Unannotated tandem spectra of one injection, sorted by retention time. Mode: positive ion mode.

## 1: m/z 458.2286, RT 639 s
over 50%: 436.2088 458.2274. 20 to 50%: 233.0655 414.2151. 5 to 20%: 89.0565 133.0847 145.0158 203.1221 234.0681 277.0937 321.1203 349.1799 375.1960 436.7086 449.2319. up to 5%: 189.0417 259.0822 303.1062 326.1436 357.1672 366.8933 392.1941.

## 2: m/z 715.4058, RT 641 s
over 50%: 715.4046. 5 to 20%: 585.4757 622.9363 625.4910 668.1395 680.5338 681.9849 689.4966 689.8232 698.4816 700.5212 703.6608 704.9969 709.5972 711.1205 713.7008 713.8824. up to 5%: 713.4473.

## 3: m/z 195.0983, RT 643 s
over 50%: 84.9583. 20 to 50%: 147.0224. 5 to 20%: 100.9346 118.9464 130.9486 133.0502 142.9476 148.9573. up to 5%: 129.0004 164.9807.

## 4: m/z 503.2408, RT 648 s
over 50%: 480.2372 480.7403. 5 to 20%: 233.0680 277.0947 414.1984 436.2118 458.2230 458.7242. up to 5%: 145.0154 189.0412 259.0886 303.1103 321.1200 348.1608 370.1721 392.1807 405.1890 436.7131 465.2265 481.2354.

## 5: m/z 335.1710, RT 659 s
over 50%: 335.1706. 5 to 20%: 73.0645 78.9211 98.9731 111.0422 133.0852 189.0375 196.0804 218.0928 232.1154 240.1062 259.0848 261.7875 262.1269 289.1306 306.1458 315.6562 321.1220. up to 5%: 227.1721 238.8897 259.1072 277.0932.

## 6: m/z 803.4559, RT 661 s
over 50%: 803.4557. 5 to 20%: 711.3269 730.2457 755.8122 756.4682 772.3551 781.5131 784.6379 796.3698 797.7134 799.4532 801.2542. up to 5%: 79.0534 139.0740 377.2168 505.0391 706.0846 761.4565 784.7453 794.8919 801.3944 801.9357.

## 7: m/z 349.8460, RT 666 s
over 50%: 349.8466. 20 to 50%: 89.0578 262.1233. 5 to 20%: 59.0394 73.0254 85.0090 173.0634 196.0775 219.0804 221.1322 229.1721 240.1078 248.1695 263.1017 284.1370 306.1471 321.1174 327.2736 334.8332 347.1396. up to 5%: 182.1492 233.0674.

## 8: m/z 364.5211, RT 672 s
over 50%: 67.0154 89.0575 233.0691 284.1335. 20 to 50%: 166.0860 215.0595 259.0799 262.1222 277.0932 306.1518 349.8388 355.7116. 5 to 20%: 71.0460 73.0641 100.9913 111.0418 133.0860 189.0413 219.0939 240.1069 285.1441 321.1235.

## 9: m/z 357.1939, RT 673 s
over 50%: 89.0583 130.0468 131.0598. 20 to 50%: 174.0723 240.1123 262.1196. 5 to 20%: 73.0648 86.0184 90.0650 108.0320 131.0300 133.0849 144.0686 151.0357 152.0569 177.1082 183.0764 196.0873 233.0676 246.9107 284.1407. up to 5%: 349.2034.

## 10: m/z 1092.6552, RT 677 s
over 50%: 1092.6613. 5 to 20%: 1091.1550. up to 5%: 117.0900 177.1053 728.7797 810.5404 824.9293 900.3588 902.1749 918.4433 976.3734 982.6240 994.1314 1001.9451 1032.3430 1060.2767 1068.9666 1087.5365 1089.0793 1089.1781 1089.3108 1090.8561.

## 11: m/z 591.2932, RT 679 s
over 50%: 591.2935. 5 to 20%: 568.2893 568.7905. up to 5%: 559.7991 569.2943 579.5724 580.7240 582.2812 589.0231 589.1032.

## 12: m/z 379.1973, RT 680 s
over 50%: 379.1965. 5 to 20%: 89.0582 196.0879. up to 5%: 59.0464 67.0121 73.0255 73.0624 133.0838 155.1057 189.0410 215.0627 218.0932 240.1013 259.0812 262.1230 277.0942 277.8433 303.1124 306.1469 321.1190 328.1689.

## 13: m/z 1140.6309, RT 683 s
over 50%: 1140.6302. up to 5%: 195.1896 437.2542 498.9098 814.7484 817.7671 848.8113 906.9340 940.4329 1011.6310 1097.3093 1132.6045 1132.6976 1133.2974 1135.0519 1137.0143 1137.2610 1138.6794 1138.8505.

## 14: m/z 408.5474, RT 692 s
over 50%: 67.0127 89.0589 133.0864 233.0699. 20 to 50%: 73.0660 102.0680 177.1113 189.0442 217.0887 227.1013 240.1096 284.1378 303.1140 393.8621 394.2038 404.6518. 5 to 20%: 61.0361 121.0059 145.0153 218.0969 322.1235 367.1336.

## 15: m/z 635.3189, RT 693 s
over 50%: 635.3178. 20 to 50%: 612.3149. up to 5%: 101.0480 387.3258 537.2742 575.7333 576.0584 581.6621 590.3047 604.5775 612.8164 613.3224 627.5723 627.8592 628.3380 628.4583 628.5505 630.4244 631.6889 631.7698 633.2440 633.6793.

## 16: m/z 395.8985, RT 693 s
over 50%: 395.8980. up to 5%: 67.0154 89.0596 133.0847 166.0914 221.1360 229.7683 232.1220 257.8140 258.1475 276.1584 285.9521 301.8459 316.8426 331.1913 373.7318.

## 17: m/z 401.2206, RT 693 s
over 50%: 89.0589. 20 to 50%: 86.0203 131.0599 133.0843 152.0605 174.0723. 5 to 20%: 73.0298 108.0342 111.0503 130.0461 183.0941 196.0856 218.0954 394.2026. up to 5%: 64.0051 73.0629 87.0424 118.0180 146.0688 177.1115 277.0718 394.7066.

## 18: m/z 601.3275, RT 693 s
over 50%: 601.3267. up to 5%: 73.0648 133.0858 175.1100 221.1434 466.9593 571.3334 571.8214 576.8361 593.3431 593.3959 593.8397 595.0162 596.2236 597.8318.

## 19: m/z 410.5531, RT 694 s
over 50%: 111.0417. 20 to 50%: 67.0142 73.0632 89.0607 131.0279 132.0547 154.0722 155.0698 175.0547 177.1140 195.0632. 5 to 20%: 87.0403 133.0517 174.0657 176.0534 210.1053 219.0774 220.0794 254.1313 310.1909 392.2663 395.0976.

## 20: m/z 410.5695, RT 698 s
over 50%: 89.0586 133.0852 166.0873 177.1118 257.8106. 20 to 50%: 155.0997 170.0948 199.1265 232.1270 243.1513 254.1437 265.1644 273.1580 346.1962 396.2266 403.9108. 5 to 20%: 317.1864 320.1766 360.8794 381.0374 381.8864 382.1003.

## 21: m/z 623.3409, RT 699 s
over 50%: 623.3386. up to 5%: 177.1105 284.1522 438.2282 570.7911 583.6836 615.3577 620.1479.

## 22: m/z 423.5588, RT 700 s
over 50%: 89.0604 133.0856 408.8781. 20 to 50%: 61.0387 124.0817 166.0900 177.1107 221.0759 259.0837 262.1287 277.0979 284.1297 306.1487 409.2062. 5 to 20%: 67.0150 73.0634 102.0706 146.0959 188.1035 249.1162 293.1398 366.1475.

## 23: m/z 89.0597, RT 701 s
over 50%: 89.0606. 5 to 20%: 56.9417.

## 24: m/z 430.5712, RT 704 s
over 50%: 89.0594 131.0604. 20 to 50%: 133.0852 174.0729. 5 to 20%: 67.0147 71.0472 87.0418 146.0709 152.0578 196.0849 218.0955 240.1119 350.6779 425.2189. up to 5%: 124.0777 175.0894 231.1101 233.0660 314.1466 358.6734 409.1765 424.2184.

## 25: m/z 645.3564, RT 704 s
over 50%: 645.3536. up to 5%: 89.0584 133.0867 232.1250 298.8421 387.0263 452.2555 484.1672 570.3024 590.5621 615.3510 615.8604 630.3900 637.3633 637.4008.

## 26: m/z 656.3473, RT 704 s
over 50%: 656.3480. 5 to 20%: 626.3788 626.8729. up to 5%: 87.0425 89.0580 233.1275 243.1451 441.2682 459.2737 626.6520 626.8256 634.3243 646.7593 646.8414 649.0835 649.8549 651.6216 651.7036 653.4763 653.6160 653.7114 653.7916.

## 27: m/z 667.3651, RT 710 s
over 50%: 667.3646. up to 5%: 637.8688 659.3789.

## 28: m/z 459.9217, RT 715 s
over 50%: 89.0592 131.0589. 20 to 50%: 133.0842 174.0701. 5 to 20%: 67.0149 73.0638 90.0616 102.0416 102.0680 124.0791 130.0440 144.0764 152.0568 166.0863 177.1118 196.0865 218.0955 284.1325 380.6828. up to 5%: 86.0226 314.1423 350.6761.

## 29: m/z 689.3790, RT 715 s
over 50%: 689.3785. up to 5%: 95.0836 133.0844 144.0786 187.0956 210.1105 276.1483 441.2604 486.2923 643.1936 659.3819 659.4086 659.8872 661.4821 682.0116.

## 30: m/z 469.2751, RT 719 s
over 50%: 469.2755. up to 5%: 89.0586 133.0853 177.1134 188.1034 199.1263 221.1407 232.1293 254.1393 287.1754 462.9478.

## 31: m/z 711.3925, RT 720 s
over 50%: 711.3917. up to 5%: 115.0722 133.0838 210.1136 223.1562 262.1303 431.2279 441.2617 508.3011 547.3242 621.3851 681.3914 681.9026 682.8536 697.7022 703.4028 706.9650.

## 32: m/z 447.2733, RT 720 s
over 50%: 447.2721. up to 5%: 89.0601 102.0666 133.0864 134.0907 155.0983 168.1001 177.1112 179.1231 199.1262 221.1359 243.1512 265.1607 287.1764 309.1855 323.8760 324.1974 327.2045 331.2032 353.2162 382.9023 441.9359.

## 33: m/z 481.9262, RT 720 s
over 50%: 481.9242. up to 5%: 60.0793 131.0673 265.1589 431.2944 461.9496 462.2801 463.6882 469.2497 469.9292.

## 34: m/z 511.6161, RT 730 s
over 50%: 511.6136. 5 to 20%: 491.2964. up to 5%: 129.0531 133.0874 177.1112 221.1329 243.1539 265.1638 329.1647 425.6966 441.2731 483.2707 488.4723 491.3629 491.9690 492.2738 496.5979 504.9522 505.9534 506.2847 506.3373.

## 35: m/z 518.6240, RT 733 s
over 50%: 518.6234. up to 5%: 89.0572 133.0843 199.1223 265.1583 293.1522 322.1933 327.9471 350.1793 381.2225 504.2816 512.5929 513.2775.

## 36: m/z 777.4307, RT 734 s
over 50%: 777.4289. up to 5%: 73.0633 91.0529 133.0842 155.0862 175.0796 177.1097 232.1223 254.1451 262.1309 276.1454 537.9199 563.4399 606.6028 672.3994 726.6781 747.4274 747.9361 760.5531 769.4490 773.6859.

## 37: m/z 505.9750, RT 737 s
over 50%: 505.9740. up to 5%: 73.0643 80.0552 89.0592 124.0794 133.0851 155.0953 177.1113 221.1401 243.1515 265.1639 287.1791 309.6927 331.2065 397.2411 419.2509 441.2723 485.2955.

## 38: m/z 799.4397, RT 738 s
over 50%: 799.4437. up to 5%: 175.1134 262.1222 425.6589 769.4470 769.7543 769.9457 789.7521 794.1917 794.2928 797.1783.

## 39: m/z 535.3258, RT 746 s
over 50%: 535.3251. up to 5%: 89.0591 133.0829 155.0982 177.1115 199.1260 221.1373 243.1532 265.1651 287.1771 309.1880 331.7043 397.2403 419.7532 441.7666 485.2960 485.7892 529.3244.

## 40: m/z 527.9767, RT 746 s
over 50%: 527.9764. up to 5%: 133.0839 177.1098 221.1360 243.1435 258.7404 265.1630 288.0693 309.1805 321.1799 375.2213 389.0854 397.2375 398.2453 430.7450 434.2475 441.2600 471.2832 477.9470 498.9566 503.3043 520.9554.

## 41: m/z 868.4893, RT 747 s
over 50%: 868.4902. up to 5%: 776.6613 821.8807 836.4846 855.4020 857.9769 862.9785.

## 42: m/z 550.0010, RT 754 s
over 50%: 550.0010. up to 5%: 71.0485 89.0589 124.0790 133.0896 134.0888 177.0714 221.1368 243.1488 265.1585 287.1815 309.1830 310.1903 323.8616 354.6748 441.2659 485.8279 529.8226.

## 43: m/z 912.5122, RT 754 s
over 50%: 912.5140. up to 5%: 880.3498 882.1343 899.2851 904.7175 910.0186 910.3021 910.9736.

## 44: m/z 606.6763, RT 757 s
over 50%: 606.6757. up to 5%: 133.0840 146.0723 177.1108 321.8274 336.8704 351.1966 468.2448 497.9474 535.0463 572.5497 578.3041 584.9824 586.6721 587.0148 587.3476 592.3452 594.6654 595.3171 601.3572.

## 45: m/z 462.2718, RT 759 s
over 50%: 462.2751. up to 5%: 89.0587 102.0693 133.0863 161.1178 177.1111 199.1218 221.1375 243.1520 265.1627 272.8270 287.1754 301.8389 309.1902 316.8522 375.2160 389.8963 457.0314 457.2679 457.4984 457.5311 457.7727.

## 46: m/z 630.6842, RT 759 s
over 50%: 630.6843. up to 5%: 243.1159 614.9963 623.6641 624.3423 624.6904.

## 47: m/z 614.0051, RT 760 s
over 50%: 614.0034. up to 5%: 89.0610 90.0635 102.0672 177.1101 219.1205 221.1387 275.7760 449.7841 462.2960 549.9703 562.3869 562.5272 594.0345 594.3528 594.7057 598.6495 608.0247 608.6876 611.0530 612.0247.

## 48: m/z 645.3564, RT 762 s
over 50%: 645.3595. up to 5%: 89.0595 243.1254 406.6656 485.2849 625.0438 631.0494 638.6843 639.3576 639.7015 642.5322.

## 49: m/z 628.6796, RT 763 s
over 50%: 628.6796. 5 to 20%: 608.7024. up to 5%: 89.0581 133.0843 155.1008 194.1323 265.1584 287.1783 309.1876 493.8145 580.3130 594.4709 609.0406 623.0348 623.1217 623.3492 626.1906 626.2883.

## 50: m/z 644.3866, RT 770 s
over 50%: 644.3902. 5 to 20%: 133.0863 177.1124. up to 5%: 89.0566 117.0906 267.1784 276.1522 331.1978 444.7092 486.2987 601.6722 602.3675 617.2188 624.0485 633.5458 634.0013 638.0199 638.2950 638.9228 639.2029 640.9915 642.6268.

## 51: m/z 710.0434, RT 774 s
over 50%: 710.0458. 5 to 20%: 694.7100 695.0476. up to 5%: 255.1333 256.1253 411.4819 619.4011 645.0638 680.0184 688.3861 689.0461 690.7444 695.3831 695.7002 698.3802 702.5277 703.1546 704.0721 706.7068 706.7527 707.8266 707.9683.

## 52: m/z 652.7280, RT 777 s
over 50%: 652.7266. 5 to 20%: 177.1133 199.1274. up to 5%: 87.0424 89.0606 131.0691 133.0833 221.1389 243.1491 268.1782 279.8441 331.2035 419.7512 462.2745 485.2873 551.3366 552.3344 640.4218 646.7166 646.8071 649.5844 650.2672.

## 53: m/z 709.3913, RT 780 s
over 50%: 709.3911. 5 to 20%: 694.6952 707.6774. up to 5%: 89.0599 117.0925 168.1076 290.1622 564.6760 583.1297 610.1246 672.3754 690.0740 694.5842 695.0418 698.3956 703.8804 704.9538 706.5590 706.9835 707.0584 707.2988 707.5198.

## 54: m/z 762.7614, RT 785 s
over 50%: 762.7618. up to 5%: 55.0523 59.0494 67.0157 81.0325 83.0456 85.0281 89.0589 91.0651 95.0857 102.0634 107.0855 135.0805 177.0780 177.1094 211.1166 221.1072 385.2227 730.7509 747.7347 748.0724 751.3378.

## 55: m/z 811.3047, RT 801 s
over 50%: 425.1346. 5 to 20%: 409.1586 426.1380. up to 5%: 194.1000 240.1071 413.2504 480.9639.

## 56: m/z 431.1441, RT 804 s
over 50%: 105.0696. 20 to 50%: 106.0731 225.0495. 5 to 20%: 89.0573 92.9907 119.0070 121.0632 144.0770 179.0258 183.0378 191.0275 237.0515 251.0673. up to 5%: 55.0173 75.0326 99.0462 133.0230 143.0064 159.0019 239.9097 265.0496 335.1542.

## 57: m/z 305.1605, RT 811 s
over 50%: 129.0177. 20 to 50%: 185.0791. 5 to 20%: 57.0682 84.9601 147.0242 157.0118 305.1640. up to 5%: 111.0040 139.0070 225.1868 226.8891 234.9082 238.9080 243.1320 256.9944 269.1846 272.9835.

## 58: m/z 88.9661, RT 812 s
over 50%: 55.9349 56.9414 60.9860. 5 to 20%: 56.9995 60.9474 82.9597. up to 5%: 55.9756.

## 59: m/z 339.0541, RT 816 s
over 50%: 307.1856 339.0519. 20 to 50%: 83.0469 89.0608 132.8987 243.1566 247.1720 293.0340 293.1006 321.2012. 5 to 20%: 82.9447 144.9999 153.0246 219.1376 261.0846 275.1605 276.9852 281.1525 294.1379 307.2303 320.8816 321.1741.

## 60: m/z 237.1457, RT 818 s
over 50%: 57.0699 84.9595 128.9660 146.9313 161.0663 163.0374. 20 to 50%: 51.9369 56.9419 82.9431 145.0624 149.0216 160.9095 160.9711 172.9353 179.0666 192.8463 204.9508 205.0639 218.9353 220.8839 228.9657 237.1476.

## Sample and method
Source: Mus musculus
Mass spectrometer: 6545 Q-TOF LC/MS
Study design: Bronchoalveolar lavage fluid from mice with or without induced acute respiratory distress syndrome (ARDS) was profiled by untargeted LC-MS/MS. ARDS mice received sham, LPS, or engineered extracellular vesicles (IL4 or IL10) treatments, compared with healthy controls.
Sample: extract: chloroform-methanol-water (1:3:1); health: ARDS; latitude and longitude as deposited: 40.00 N, 83.02 W; treatment: ARDS, LPS; material: bronchoalveolar lavage fluid
Title: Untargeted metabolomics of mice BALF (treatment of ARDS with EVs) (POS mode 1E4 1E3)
